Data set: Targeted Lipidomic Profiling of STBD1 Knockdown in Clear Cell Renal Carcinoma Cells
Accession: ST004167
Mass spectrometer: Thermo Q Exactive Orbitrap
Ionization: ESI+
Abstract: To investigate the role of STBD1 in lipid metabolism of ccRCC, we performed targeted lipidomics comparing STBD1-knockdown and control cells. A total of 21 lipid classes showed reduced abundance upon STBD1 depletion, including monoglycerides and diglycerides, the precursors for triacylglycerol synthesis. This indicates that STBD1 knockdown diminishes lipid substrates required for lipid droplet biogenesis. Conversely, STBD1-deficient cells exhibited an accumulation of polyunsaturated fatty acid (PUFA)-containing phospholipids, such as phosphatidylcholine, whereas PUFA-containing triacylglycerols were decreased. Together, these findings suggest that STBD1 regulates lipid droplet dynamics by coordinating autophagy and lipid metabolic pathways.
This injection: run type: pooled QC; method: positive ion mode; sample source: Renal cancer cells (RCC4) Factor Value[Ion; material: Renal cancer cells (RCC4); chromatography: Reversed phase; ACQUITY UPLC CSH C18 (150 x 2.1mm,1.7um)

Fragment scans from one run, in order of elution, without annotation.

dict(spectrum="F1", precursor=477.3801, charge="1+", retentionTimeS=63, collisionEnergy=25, data=[(102.128, 100)])

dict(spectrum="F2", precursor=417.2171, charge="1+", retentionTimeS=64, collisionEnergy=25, data=[(119.086, 100), (120.089, 64), (121.092, 16), (91.055, 2)])

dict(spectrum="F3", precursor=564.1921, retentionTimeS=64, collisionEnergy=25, data=[(119.086, 100), (122.989, 68), (344.908, 67), (301.004, 62), (189.018, 57), (97.110, 56), (134.106, 51)])

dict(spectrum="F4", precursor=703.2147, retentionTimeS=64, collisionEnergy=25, data=[(119.086, 100), (374.002, 37), (100.082, 37), (84.938, 36)])

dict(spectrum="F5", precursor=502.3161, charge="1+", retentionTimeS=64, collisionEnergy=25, data=[(88.113, 100), (119.086, 5)])

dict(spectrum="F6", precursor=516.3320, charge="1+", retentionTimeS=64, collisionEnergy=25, data=[(102.128, 100), (119.086, 15), (85.102, 6), (135.081, 2)])

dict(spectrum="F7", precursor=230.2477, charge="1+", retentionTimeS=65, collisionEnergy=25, data=[(230.248, 100), (212.237, 3)])

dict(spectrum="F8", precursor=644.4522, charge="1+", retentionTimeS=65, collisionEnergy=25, data=[(230.248, 100)])

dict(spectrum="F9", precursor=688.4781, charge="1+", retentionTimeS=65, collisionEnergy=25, data=[(274.274, 100), (212.238, 9)])

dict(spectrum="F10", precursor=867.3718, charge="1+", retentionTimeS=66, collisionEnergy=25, data=[(453.168, 100)])

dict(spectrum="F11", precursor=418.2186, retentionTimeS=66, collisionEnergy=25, data=[(119.086, 100), (120.089, 91), (121.093, 27), (122.096, 4)])

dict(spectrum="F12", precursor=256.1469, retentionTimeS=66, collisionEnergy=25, data=[(102.092, 100), (88.076, 89)])

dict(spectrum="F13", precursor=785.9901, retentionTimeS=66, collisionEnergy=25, data=[(193.050, 100), (769.173, 59), (741.567, 14), (426.197, 14), (720.573, 14), (244.047, 14), (622.319, 14), (645.481, 13), (235.893, 12), (184.074, 12)])

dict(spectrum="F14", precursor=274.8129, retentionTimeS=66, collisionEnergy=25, data=[(212.237, 100), (256.264, 97), (106.087, 87), (88.076, 76), (102.092, 27)])

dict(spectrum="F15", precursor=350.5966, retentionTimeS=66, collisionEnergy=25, data=[(333.276, 100), (191.803, 98), (242.262, 88)])

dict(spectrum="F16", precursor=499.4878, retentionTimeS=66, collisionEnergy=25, data=[(84.912, 100), (481.313, 10), (439.047, 7), (282.331, 7), (371.816, 6), (275.794, 6), (119.086, 6), (167.046, 5)])

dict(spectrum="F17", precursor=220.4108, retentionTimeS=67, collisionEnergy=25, data=[(186.036, 100), (78.943, 89), (85.046, 82), (103.913, 77)])

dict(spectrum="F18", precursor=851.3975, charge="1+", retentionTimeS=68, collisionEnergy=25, data=[(437.194, 100)])

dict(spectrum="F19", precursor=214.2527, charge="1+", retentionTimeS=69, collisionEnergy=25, data=[(214.253, 100), (214.006, 2), (214.219, 1)])

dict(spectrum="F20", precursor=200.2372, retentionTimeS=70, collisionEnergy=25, data=[(200.237, 100), (85.102, 1)])

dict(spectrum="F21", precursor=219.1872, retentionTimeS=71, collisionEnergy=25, data=[(219.188, 100), (121.102, 2), (75.918, 2), (87.045, 2), (114.049, 2)])

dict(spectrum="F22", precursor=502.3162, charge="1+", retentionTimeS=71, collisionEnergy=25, data=[(88.113, 100), (119.086, 15), (135.081, 3)])

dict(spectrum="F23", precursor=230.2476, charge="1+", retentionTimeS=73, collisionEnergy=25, data=[(230.248, 100), (212.237, 2)])

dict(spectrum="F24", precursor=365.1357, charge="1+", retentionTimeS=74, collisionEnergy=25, data=[(365.136, 100), (133.086, 4), (160.968, 4), (184.798, 3), (280.333, 3)])

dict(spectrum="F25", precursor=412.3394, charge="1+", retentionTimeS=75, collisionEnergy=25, data=[(412.340, 100), (103.087, 1), (103.080, 1)])

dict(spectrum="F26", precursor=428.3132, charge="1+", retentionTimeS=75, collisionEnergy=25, data=[(428.313, 100), (250.889, 9), (75.964, 9), (146.041, 7)])

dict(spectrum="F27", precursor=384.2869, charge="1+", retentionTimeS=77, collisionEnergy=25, data=[(97.481, 100), (126.936, 77), (236.442, 76), (173.250, 71), (148.393, 69), (245.702, 65)])

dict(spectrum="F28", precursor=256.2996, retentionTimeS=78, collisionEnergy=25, data=[(256.300, 100), (212.236, 4), (88.076, 2), (181.082, 1), (118.928, 1)])

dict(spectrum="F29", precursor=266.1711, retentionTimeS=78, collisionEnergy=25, data=[(242.102, 100), (147.115, 92), (142.854, 91)])

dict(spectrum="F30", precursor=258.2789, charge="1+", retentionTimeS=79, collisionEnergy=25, data=[(258.279, 100), (240.269, 2)])

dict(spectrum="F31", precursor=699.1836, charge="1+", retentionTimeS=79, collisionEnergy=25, data=[(699.182, 100), (129.062, 6), (265.272, 5), (92.068, 5), (208.077, 5), (84.094, 5), (139.003, 5), (104.852, 5), (158.993, 4), (78.924, 4)])

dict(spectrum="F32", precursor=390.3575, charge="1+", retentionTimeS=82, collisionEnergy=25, data=[(390.358, 100), (328.321, 15), (284.294, 5), (257.267, 1), (210.826, 1)])

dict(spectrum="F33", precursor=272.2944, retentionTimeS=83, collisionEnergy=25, data=[(272.295, 100), (254.248, 12), (214.007, 5), (88.076, 2), (172.836, 2), (85.966, 2), (176.070, 2), (96.959, 1), (95.080, 1)])

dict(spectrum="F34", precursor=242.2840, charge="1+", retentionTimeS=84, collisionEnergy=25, data=[(242.284, 100), (242.245, 2), (242.119, 2)])

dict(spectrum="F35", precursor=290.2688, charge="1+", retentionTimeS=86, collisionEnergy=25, data=[(290.268, 100), (242.248, 10), (122.082, 5), (199.033, 2), (80.904, 2)])

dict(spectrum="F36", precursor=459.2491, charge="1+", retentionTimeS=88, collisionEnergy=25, data=[(119.086, 100), (416.781, 17), (178.781, 16), (135.080, 16), (339.672, 15), (383.779, 14), (265.321, 14), (274.694, 13), (83.075, 13), (90.976, 13)])

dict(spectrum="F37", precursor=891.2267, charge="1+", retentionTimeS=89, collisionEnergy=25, data=[(891.226, 100), (579.387, 20), (579.470, 9), (99.025, 8), (163.928, 7), (329.899, 7), (146.167, 6), (690.609, 6)])

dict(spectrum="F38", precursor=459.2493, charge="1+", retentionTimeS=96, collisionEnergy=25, data=[(119.086, 100), (89.060, 46), (316.183, 45), (394.355, 43), (133.087, 41), (391.096, 38), (410.290, 37), (116.984, 36), (138.062, 35)])

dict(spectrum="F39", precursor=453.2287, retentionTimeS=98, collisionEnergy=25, data=[(102.128, 100), (210.870, 4), (201.096, 4), (177.022, 4), (265.797, 4)])

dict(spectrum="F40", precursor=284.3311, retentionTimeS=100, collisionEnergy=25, data=[(284.331, 100), (284.297, 3)])
